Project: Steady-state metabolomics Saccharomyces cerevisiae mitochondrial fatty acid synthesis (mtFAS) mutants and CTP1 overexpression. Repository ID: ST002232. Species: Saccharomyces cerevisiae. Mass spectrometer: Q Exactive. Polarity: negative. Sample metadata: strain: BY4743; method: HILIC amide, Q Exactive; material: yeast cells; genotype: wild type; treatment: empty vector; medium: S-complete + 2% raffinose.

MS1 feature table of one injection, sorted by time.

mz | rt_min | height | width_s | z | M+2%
278.116 | 1.57 | 2.8e6 | 2 | - | -
237.089 | 1.57 | 1.0e7 | 2 | - | -
211.074 | 1.57 | 7.6e6 | 2 | - | -
82.030 | 1.57 | 6.7e6 | 2 | - | -
252.100 | 1.57 | 6.6e6 | 2 | - | -
81.046 | 1.57 | 4.4e6 | 3 | - | -
266.116 | 1.57 | 4.0e6 | 2 | 1 | -
241.084 | 1.57 | 3.7e6 | 2 | - | -
249.089 | 1.57 | 3.5e6 | 4 | - | -
321.174 | 1.58 | 3.9e6 | 5 | - | -
89.015 | 1.59 | 1.6e7 | 1 | - | -
146.036 | 1.59 | 1.6e7 | 1 | - | -
155.036 | 1.59 | 1.5e7 | 1 | - | -
196.063 | 1.59 | 1.1e7 | 1 | - | -
158.047 | 1.59 | 9.4e6 | 1 | - | -
120.021 | 1.59 | 9.1e6 | 1 | - | -
143.036 | 1.59 | 8.8e6 | 1 | - | -
147.031 | 1.59 | 8.7e6 | 1 | - | -
182.047 | 1.59 | 8.5e6 | 1 | - | -
159.031 | 1.59 | 7.5e6 | 1 | - | -
170.047 | 1.59 | 7.3e6 | 1 | - | -
117.021 | 1.59 | 7.0e6 | 1 | - | -
141.021 | 1.59 | 6.6e6 | 1 | - | -
130.046 | 1.59 | 5.1e6 | 1 | - | -
108.021 | 1.59 | 4.8e6 | 2 | - | -
104.026 | 1.59 | 4.7e6 | 1 | - | -
132.021 | 1.59 | 4.4e6 | 1 | - | -
144.044 | 1.59 | 4.4e6 | 1 | - | -
146.047 | 1.59 | 3.9e6 | 3 | - | -
212.058 | 1.59 | 3.5e6 | 1 | - | -
144.020 | 1.59 | 3.3e6 | 1 | - | -
158.055 | 1.59 | 3.1e6 | 1 | - | -
102.010 | 1.59 | 3.1e6 | 1 | - | -
126.905 | 1.60 | 7.9e6 | 4 | - | -
112.986 | 1.61 | 3.0e6 | 4 | - | -
82.030 | 1.62 | 8.2e6 | 2 | - | -
82.041 | 1.62 | 7.6e6 | 3 | - | -
81.046 | 1.62 | 4.7e6 | 3 | - | -
99.020 | 1.62 | 3.7e6 | 2 | - | -
90.010 | 1.65 | 1.7e7 | 1 | - | -
82.030 | 1.65 | 5.8e6 | 1 | - | -
141.021 | 1.65 | 3.2e6 | 1 | - | -
160.052 | 1.68 | 1.1e7 | 2 | - | -
82.030 | 1.68 | 8.4e6 | 1 | - | -
82.041 | 1.68 | 8.2e6 | 1 | - | -
119.062 | 1.68 | 5.8e6 | 4 | - | -
134.060 | 1.68 | 5.7e6 | 1 | - | -
104.026 | 1.68 | 5.4e6 | 1 | - | -
148.063 | 1.68 | 4.8e6 | 2 | - | -
172.052 | 1.68 | 4.4e6 | 2 | - | -
170.072 | 1.68 | 4.1e6 | 1 | - | -
135.031 | 1.68 | 4.1e6 | 1 | - | -
97.041 | 1.68 | 3.6e6 | 1 | - | -
154.041 | 1.68 | 3.5e6 | 1 | - | -
173.066 | 1.68 | 3.0e6 | 1 | - | -
167.036 | 1.68 | 2.8e6 | 2 | - | -
77.014 | 1.68 | 2.8e6 | 1 | - | -
148.052 | 1.69 | 1.9e7 | 2 | - | -
122.036 | 1.69 | 1.9e7 | 2 | - | -
92.026 | 1.69 | 1.7e7 | 1 | - | -
155.037 | 1.69 | 1.5e7 | 1 | - | -
89.015 | 1.69 | 1.5e7 | 1 | - | -
136.052 | 1.69 | 1.5e7 | 2 | - | -
107.025 | 1.69 | 1.2e7 | 1 | - | -
161.047 | 1.69 | 9.9e6 | 2 | - | -
147.031 | 1.69 | 9.3e6 | 1 | - | -
115.030 | 1.69 | 9.0e6 | 1 | - | -
158.047 | 1.69 | 8.5e6 | 2 | - | -
120.021 | 1.69 | 8.3e6 | 1 | - | -
95.025 | 1.69 | 8.1e6 | 1 | - | -
159.031 | 1.69 | 7.5e6 | 1 | - | -
121.041 | 1.69 | 7.2e6 | 1 | - | -
141.021 | 1.69 | 6.0e6 | 1 | - | -
110.036 | 1.69 | 5.8e6 | 1 | - | -
81.046 | 1.69 | 5.3e6 | 1 | - | -
190.073 | 1.69 | 5.3e6 | 2 | - | -
117.021 | 1.69 | 5.2e6 | 1 | - | -
132.021 | 1.69 | 4.9e6 | 1 | - | -
108.021 | 1.69 | 4.9e6 | 1 | - | -
158.055 | 1.69 | 4.4e6 | 2 | - | -
144.044 | 1.69 | 3.9e6 | 1 | - | -
123.020 | 1.69 | 3.7e6 | 1 | - | -
124.015 | 1.69 | 3.1e6 | 2 | - | -
134.895 | 1.70 | 1.8e7 | 2 | - | -
223.028 | 1.70 | 3.0e6 | 1 | - | -
239.105 | 1.71 | 6.7e6 | 2 | 1 | -
224.094 | 1.71 | 4.8e6 | 3 | - | -
266.116 | 1.71 | 4.3e6 | 2 | - | -
238.085 | 1.71 | 3.9e6 | 2 | - | -
278.116 | 1.71 | 3.7e6 | 2 | - | -
201.089 | 1.71 | 3.4e6 | 2 | - | -
146.047 | 1.71 | 3.3e6 | 3 | - | -
250.084 | 1.71 | 3.2e6 | 1 | - | -
186.079 | 1.71 | 1.9e7 | 3 | 1 | -
198.079 | 1.71 | 1.8e7 | 2 | 1 | -
163.063 | 1.71 | 1.6e7 | 3 | - | -
225.089 | 1.71 | 1.4e7 | 2 | 1 | -
213.089 | 1.71 | 1.4e7 | 2 | 1 | 16
146.036 | 1.71 | 1.4e7 | 2 | - | -
89.015 | 1.71 | 1.3e7 | 1 | - | -
